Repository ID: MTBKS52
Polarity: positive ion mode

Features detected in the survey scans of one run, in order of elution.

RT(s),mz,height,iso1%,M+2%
573,171.995,1.1e1,-,-
573,113.961,5.0e1,-,-
573,282.905,6.1e0,-,-
574,186.951,4.4e1,-,-
574,156.964,8.4e0,-,-
574,186.956,5.3e1,-,-
574,100.012,7.1e0,-,-
575,115.960,1.8e1,-,-
575,112.961,1.5e1,-,-
576,184.987,2.0e1,-,-
577,182.976,1.6e1,-,-
577,124.961,6.1e0,-,-
577,130.966,4.7e1,-,-
577,171.989,1.2e1,-,-
577,112.515,9.1e0,-,-
578,115.964,2.0e1,-,-
578,112.952,1.2e1,-,-
578,149.948,7.1e0,-,-
578,111.982,2.4e1,-,-
579,113.012,1.2e1,-,-
579,128.951,4.8e1,-,-
580,159.960,1.0e1,-,-
581,143.956,1.2e1,-,-
581,112.960,1.6e1,-,-
583,139.989,2.4e1,-,-
583,171.990,1.3e1,-,-
584,184.983,1.4e1,-,-
584,100.010,1.2e1,-,-
584,111.978,2.2e1,-,-
584,333.196,7.1e0,-,-
586,128.952,3.8e1,-,-
586,110.016,3.2e1,-,-
586,158.003,2.5e1,-,-
586,115.965,1.7e1,-,-
587,159.962,1.2e1,-,-
587,101.068,8.6e0,-,-
587,186.959,4.0e1,-,-
587,953.244,1.2e1,-,-
588,199.982,7.2e0,-,-
589,130.008,2.2e1,-,-
589,293.206,7.1e0,-,-
590,112.516,1.7e1,-,-
590,169.974,1.3e1,-,-
590,130.967,4.7e1,-,-
590,145.928,1.1e1,-,-
591,128.947,4.2e1,-,-
591,113.013,1.1e1,-,-
592,111.981,2.7e1,-,-
594,128.953,4.5e1,-,-
594,130.004,1.4e1,-,-
594,154.992,1.7e1,-,-
594,112.954,1.1e1,-,-
596,183.080,1.9e1,-,-
597,102.088,8.1e0,-,-
597,130.965,3.6e1,-,-
597,157.999,2.6e1,-,-
597,110.519,7.1e0,-,-
598,111.518,2.2e1,-,-
598,142.992,8.1e0,-,-
599,143.036,7.1e0,-,-
599,158.003,2.4e1,-,-
600,139.033,7.4e0,-,-
601,141.960,5.6e1,-,-
601,128.950,4.6e1,-,-
601,143.960,1.4e1,-,-
601,144.985,8.1e0,-,-
601,156.968,1.1e1,-,-
601,140.990,1.1e1,-,-
602,201.000,7.1e0,-,-
602,145.934,1.9e1,-,-
603,460.260,2.6e1,-,-
603,143.042,7.1e0,-,-
603,130.004,1.7e1,-,-
604,186.959,4.0e1,-,-
604,446.258,1.0e1,-,-
605,115.962,2.2e1,-,-
606,139.989,2.8e1,-,-
606,143.955,2.0e1,-,-
606,110.519,7.0e0,-,-
607,128.947,3.5e1,-,-
607,111.515,2.1e1,-,-
608,112.515,9.1e0,-,-
608,199.986,8.1e0,-,-
608,139.026,6.1e0,-,-
610,141.960,5.6e1,-,-
610,112.961,1.4e1,-,-
610,114.971,9.1e0,-,-
610,100.007,6.1e0,-,-
610,111.521,1.8e1,-,-
610,169.970,1.4e1,-,-
610,258.887,8.1e0,-,-
611,165.990,9.1e0,-,-
612,115.966,2.4e1,-,-
612,184.984,2.1e1,-,-
613,141.961,4.9e1,-,-
614,114.969,8.1e0,-,-
614,346.297,5.3e1,-,-
614,337.235,4.4e1,-,-
614,186.960,4.2e1,-,-
615,360.307,5.6e1,24,-
615,404.342,3.7e1,-,-
615,135.118,2.2e1,-,-
615,297.247,1.8e1,-,-
615,154.995,1.4e1,-,-
616,158.000,3.2e1,-,-
616,261.218,3.0e1,-,-
616,677.351,2.1e1,-,-
616,660.362,2.2e1,-,-
616,515.311,1.8e1,-,-
616,112.514,1.0e1,-,-
616,568.224,9.4e0,-,-
617,497.300,5.5e1,-,-
617,367.144,4.9e1,-,-
617,366.136,2.5e1,-,-
617,111.518,1.7e1,-,-
617,360.300,3.6e1,-,-
617,366.650,1.2e1,-,-
617,140.994,1.1e1,-,-
617,125.975,7.1e0,-,-
618,154.985,1.9e1,-,-
618,258.885,1.1e1,-,-
619,130.006,1.7e1,-,-
620,130.968,3.5e1,-,-
620,110.016,3.5e1,-,-
620,140.990,1.9e1,-,-
620,111.516,1.9e1,-,-
620,141.958,5.0e1,-,-
620,186.956,4.2e1,-,-
620,381.261,3.3e1,-,-
620,139.989,2.5e1,-,-
620,113.010,1.0e1,-,-
621,111.520,2.2e1,-,-
621,102.012,8.7e0,-,-
622,404.332,5.2e1,-,-
622,367.138,3.8e1,-,-
622,390.312,3.5e1,-,-
622,391.319,1.6e1,-,-
622,100.007,1.1e1,-,-
622,571.218,1.0e1,-,-
622,243.882,8.1e0,-,-
622,102.031,6.2e0,-,-
623,382.258,9.1e0,-,-
623,699.335,3.9e1,-,-
623,309.186,6.1e0,-,-
623,661.347,6.1e0,-,-
624,695.394,2.6e1,-,-
624,368.144,2.1e1,-,-
624,115.966,1.9e1,-,-
624,335.251,3.5e1,-,-
624,390.318,3.4e1,-,-
624,101.066,7.4e0,-,-
625,115.961,2.1e1,-,-
625,111.984,2.1e1,-,-
626,139.990,2.6e1,-,-
626,154.989,2.1e1,-,-
626,113.014,1.1e1,-,-
626,184.984,1.9e1,-,-
627,110.015,4.1e1,-,-
627,130.005,1.5e1,-,-
627,540.292,1.0e1,-,-
628,159.966,1.1e1,-,-
629,130.965,3.6e1,-,-
629,154.993,1.9e1,-,-
629,286.624,7.1e0,-,-
630,141.963,4.3e1,-,-
630,130.963,3.1e1,-,-
630,143.956,2.1e1,-,-
630,112.519,1.0e1,-,-
631,128.949,3.2e1,-,-
631,110.018,2.9e1,-,-
631,186.956,3.4e1,-,-
631,100.509,2.1e1,-,-
632,143.039,7.1e0,-,-
633,452.234,1.7e1,-,-
633,367.138,3.6e1,-,-
633,171.994,6.8e0,-,-
634,701.323,2.7e1,-,-
634,182.981,1.7e1,-,-
634,571.222,1.0e1,-,-
635,186.955,3.8e1,-,-
635,595.277,1.8e1,-,-
635,515.316,1.7e1,-,-
635,732.255,1.4e1,-,-
635,577.256,1.2e1,-,-
635,169.971,1.1e1,-,-
635,156.969,7.7e0,-,-
635,468.307,2.0e1,-,-
635,145.951,7.4e0,-,-
636,100.010,1.1e1,-,-
636,112.961,9.6e0,-,-
638,111.982,1.9e1,-,-
638,112.512,1.4e1,-,-
638,354.273,3.7e1,-,-
639,354.266,4.3e1,-,-
639,139.984,3.0e1,-,-
639,158.003,2.2e1,-,-
639,140.997,2.0e1,-,-
640,367.639,1.4e1,-,-
640,595.277,1.7e1,-,-
640,117.958,1.3e1,-,-
